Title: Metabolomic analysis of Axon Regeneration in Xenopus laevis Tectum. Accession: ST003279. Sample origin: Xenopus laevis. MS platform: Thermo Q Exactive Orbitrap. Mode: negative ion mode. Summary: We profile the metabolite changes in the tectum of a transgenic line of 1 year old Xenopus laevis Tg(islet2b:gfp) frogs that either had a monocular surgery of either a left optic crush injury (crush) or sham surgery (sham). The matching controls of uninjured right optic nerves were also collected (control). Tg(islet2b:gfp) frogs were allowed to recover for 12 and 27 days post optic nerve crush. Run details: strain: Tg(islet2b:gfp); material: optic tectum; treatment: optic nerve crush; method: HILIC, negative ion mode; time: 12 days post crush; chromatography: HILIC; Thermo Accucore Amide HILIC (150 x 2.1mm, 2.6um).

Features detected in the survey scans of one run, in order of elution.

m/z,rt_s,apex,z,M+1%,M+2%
250.739,127,2.5e4,-,-,-
206.012,127,2.5e4,-,-,-
172.867,127,2.3e4,-,-,-
189.931,127,2.2e4,-,-,-
277.131,127,2.2e4,-,-,-
197.042,127,2.1e4,-,-,-
170.023,127,1.9e4,-,-,-
138.859,127,1.8e4,-,-,-
159.878,127,1.8e4,-,-,-
259.816,127,1.8e4,-,-,-
231.932,127,1.7e4,-,-,-
182.896,127,1.7e4,-,-,-
235.926,127,1.6e4,-,-,-
263.115,127,1.6e4,-,-,-
123.901,127,1.5e4,-,-,-
136.909,127,1.5e4,-,-,-
166.832,127,1.5e4,-,-,-
252.737,127,1.4e4,-,-,-
249.099,127,1.4e4,-,-,-
207.918,127,1.4e4,-,-,-
197.889,127,1.3e4,-,-,-
258.916,127,1.3e4,-,-,-
135.004,127,1.3e4,-,-,-
141.867,127,1.3e4,-,-,-
260.141,127,1.3e4,-,-,-
301.769,127,1.3e4,-,-,-
156.056,127,1.2e4,-,-,-
238.858,127,1.2e4,-,-,-
258.830,127,1.2e4,-,-,-
248.741,127,1.2e4,-,-,-
345.183,127,1.1e4,-,-,-
299.772,127,1.0e4,-,-,-
408.179,127,1.0e4,-,-,-
260.828,127,9.6e3,-,-,-
251.787,127,9.6e3,-,-,-
236.081,127,9.5e3,-,-,-
161.875,127,9.4e3,-,-,-
332.123,127,8.7e3,-,-,-
179.902,127,8.2e3,-,-,-
188.933,127,8.1e3,-,-,-
275.824,127,7.9e3,-,-,-
248.887,127,7.8e3,-,-,-
459.177,127,7.3e3,-,-,-
249.789,127,7.3e3,-,-,-
215.138,127,7.1e3,-,-,-
277.758,127,6.9e3,-,-,-
202.796,127,6.8e3,-,-,-
121.003,127,6.7e3,-,-,-
236.096,127,6.5e3,-,-,-
257.053,127,6.3e3,-,-,-
281.126,127,6.2e3,-,-,-
266.779,127,6.2e3,-,-,-
273.827,127,5.9e3,-,-,-
216.818,127,5.9e3,-,-,-
303.767,127,5.8e3,-,-,-
71.520,127,5.7e3,-,-,-
229.815,127,5.5e3,-,-,-
214.820,127,5.4e3,-,-,-
268.753,127,5.4e3,-,-,-
318.087,127,5.2e3,-,-,-
213.973,127,5.2e3,-,-,-
117.018,127,5.1e3,-,-,-
145.941,127,5.0e3,-,-,-
215.868,127,4.8e3,-,-,-
427.108,127,4.7e3,-,-,-
425.110,127,4.7e3,-,-,-
275.760,127,4.7e3,-,-,-
265.851,127,4.4e3,-,-,-
352.073,128,2.8e4,-,-,-
148.952,128,2.1e4,-,-,-
197.963,131,7.3e3,-,-,-
195.816,131,6.4e3,-,-,-
170.943,131,5.3e3,-,-,-
382.164,131,4.9e3,-,-,-
115.003,131,4.4e3,-,-,-
190.928,132,9.3e4,-,-,-
139.001,132,8.0e4,-,-,-
421.227,132,7.5e4,1,22,-
186.001,132,7.1e4,-,-,-
82.971,132,7.1e4,-,-,-
92.006,132,6.8e4,-,-,-
207.836,132,6.8e4,-,-,-
137.008,132,5.2e4,-,-,-
107.993,132,4.9e4,-,-,-
82.953,132,4.7e4,-,-,-
257.819,132,4.4e4,-,-,-
256.050,132,4.3e4,-,-,-
128.959,132,4.1e4,-,-,-
126.921,132,4.1e4,-,-,-
255.822,132,3.8e4,-,-,-
248.040,132,3.1e4,-,-,-
93.007,132,3.1e4,-,-,-
91.004,132,2.5e4,-,-,-
78.918,132,2.5e4,-,-,-
112.987,132,2.2e4,-,-,-
209.833,132,2.2e4,-,-,-
170.023,132,1.8e4,-,-,-
248.961,132,1.8e4,-,-,-
258.047,132,1.8e4,-,-,-
258.985,132,1.6e4,-,-,-
180.052,132,1.4e4,-,-,-
102.956,132,1.2e4,-,-,-
316.948,132,1.0e4,-,-,-
196.946,132,7.6e3,-,-,-
383.157,132,7.0e3,-,-,-
91.004,132,6.5e3,-,-,-
112.996,132,6.5e3,-,-,-
368.084,132,6.5e3,-,-,-
311.169,132,6.2e3,-,-,-
321.103,132,6.1e3,-,-,-
265.148,132,5.5e3,-,-,-
135.019,132,5.4e3,-,-,-
296.982,132,5.4e3,-,-,-
126.904,132,5.3e3,-,-,-
518.075,132,4.5e3,-,-,-
113.988,133,4.7e4,-,-,-
352.073,134,3.4e4,1,12,-
148.952,134,2.9e4,-,-,-
224.982,134,1.8e4,-,-,-
84.989,134,1.7e4,-,-,-
82.971,135,4.5e4,-,-,-
262.976,135,9.5e3,-,-,-
139.001,138,5.6e4,1,2,-
164.835,138,3.5e4,-,-,-
138.005,138,1.5e4,-,-,-
214.880,138,8.8e3,-,-,-
176.817,139,5.3e4,-,-,-
187.860,139,5.1e4,1,3,58
186.001,139,3.2e4,-,-,-
144.991,139,2.9e4,-,-,-
222.765,139,2.4e4,-,-,-
194.988,139,2.2e4,-,-,-
224.763,139,1.8e4,-,-,-
206.789,139,1.7e4,-,-,-
172.083,139,1.3e4,-,-,-
220.766,139,8.8e3,-,-,-
78.918,139,8.3e3,-,-,-
197.801,139,5.3e3,-,-,-
187.106,139,5.2e3,-,-,-
84.950,140,1.3e4,-,-,-
289.703,140,7.5e3,-,-,-
285.708,141,2.5e4,-,-,-
197.802,141,7.6e3,-,-,-
80.916,142,1.4e4,-,-,-
178.815,143,7.1e4,-,-,-
139.001,143,5.9e4,-,-,-
245.752,143,5.6e4,-,-,-
164.835,143,5.5e4,-,-,-
252.014,143,4.5e4,-,-,-
254.012,143,3.1e4,-,-,-
190.928,143,2.8e4,-,-,-
191.000,143,2.4e4,-,-,-
128.958,143,2.2e4,-,-,-
287.705,143,2.1e4,-,-,-
194.988,143,2.0e4,-,-,-
170.023,143,1.7e4,-,-,-
105.959,143,1.7e4,-,-,-
126.921,143,1.7e4,-,-,-
124.923,143,1.5e4,-,-,-
78.918,143,1.4e4,-,-,-
237.765,143,1.3e4,-,-,-
137.008,143,1.0e4,-,-,-
129.975,143,9.9e3,-,-,-
283.710,143,9.7e3,-,-,-
182.810,143,9.6e3,-,-,-
195.805,143,7.7e3,-,-,-
102.956,143,7.4e3,-,-,-
213.982,143,5.9e3,-,-,-
286.071,143,5.1e3,-,-,-
301.769,143,4.8e3,-,-,-
82.953,144,8.8e4,-,-,-
186.103,144,6.8e4,-,-,-
200.119,144,6.1e4,-,-,-
134.046,144,5.5e4,-,-,-
134.865,144,5.4e4,-,-,-
144.991,144,2.5e4,-,-,-
172.091,144,2.3e4,-,-,-
186.001,144,2.2e4,-,-,-
248.040,144,1.8e4,-,-,-
180.052,144,1.6e4,-,-,-
172.090,144,1.4e4,-,-,-
156.056,144,1.3e4,-,-,-
180.813,144,1.3e4,-,-,-
286.089,144,7.2e3,-,-,-
433.236,144,5.7e3,-,-,-
172.020,144,4.7e3,-,-,-
168.989,145,2.0e4,-,-,-
105.018,145,5.6e3,-,-,-
212.979,146,1.1e5,-,-,-
176.817,146,6.4e4,-,-,-
107.993,146,5.0e4,-,-,-
84.950,146,4.1e4,-,-,-
164.004,146,3.0e4,-,-,-
257.819,146,2.5e4,-,-,-
203.799,146,2.1e4,-,-,-
105.959,146,1.5e4,-,-,-
138.005,146,1.5e4,-,-,-
121.003,146,6.0e3,-,-,-
218.008,146,5.1e3,-,-,-
259.001,147,6.7e3,-,-,-
